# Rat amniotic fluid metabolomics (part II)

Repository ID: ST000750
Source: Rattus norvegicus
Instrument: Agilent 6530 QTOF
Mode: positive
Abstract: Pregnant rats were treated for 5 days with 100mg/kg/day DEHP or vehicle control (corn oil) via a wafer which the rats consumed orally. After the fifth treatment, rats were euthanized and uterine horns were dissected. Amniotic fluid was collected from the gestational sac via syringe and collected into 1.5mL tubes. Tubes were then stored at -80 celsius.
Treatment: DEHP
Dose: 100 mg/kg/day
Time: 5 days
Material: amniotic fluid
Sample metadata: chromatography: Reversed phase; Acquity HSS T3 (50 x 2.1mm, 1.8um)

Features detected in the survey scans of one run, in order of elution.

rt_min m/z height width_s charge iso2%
21.64 323.254 7.0e3 15 - -
21.64 293.210 6.1e3 5 - -
21.64 351.249 3.5e3 17 - -
21.65 516.307 9.4e3 4 - -
21.65 267.145 7.3e3 4 - -
21.65 283.253 2.0e3 9 - -
21.66 140.069 2.6e3 20 - -
21.66 151.036 2.4e3 34 - -
21.67 373.235 4.4e3 4 1 -
21.67 168.017 2.7e3 8 - -
21.67 112.987 1.9e3 39 - -
21.67 117.956 1.9e3 29 - -
21.68 551.231 3.2e3 4 1 -
21.68 147.956 2.1e3 5 - -
21.70 307.230 7.0e3 7 - -
21.70 322.268 5.7e3 5 - -
21.70 459.355 2.7e3 3 - -
21.71 325.181 1.1e4 3 1 -
21.71 389.148 8.2e3 3 1 40
21.71 85.963 2.9e3 130 - -
21.71 257.094 2.7e3 3 - -
21.72 204.115 9.5e3 4 2 -
21.72 318.264 9.1e3 4 - -
21.72 293.224 5.1e3 3 - -
21.72 387.149 4.9e3 3 - -
21.72 163.089 2.9e3 4 - -
21.73 369.383 1.1e4 4 1 -
21.73 449.288 2.1e3 4 - -
21.73 308.613 1.9e3 5 - -
21.74 430.389 8.8e3 3 1 -
21.74 185.992 2.8e3 35 - -
21.75 293.215 3.8e3 4 - -
21.75 296.215 2.4e3 4 - -
21.76 341.158 5.8e3 2 - -
21.76 327.157 4.4e3 3 - -
21.76 140.584 4.4e3 4 - -
21.76 399.252 3.6e3 3 - -
21.76 339.249 3.3e3 8 - -
21.76 326.172 2.2e3 4 - -
21.77 285.138 7.1e3 4 - -
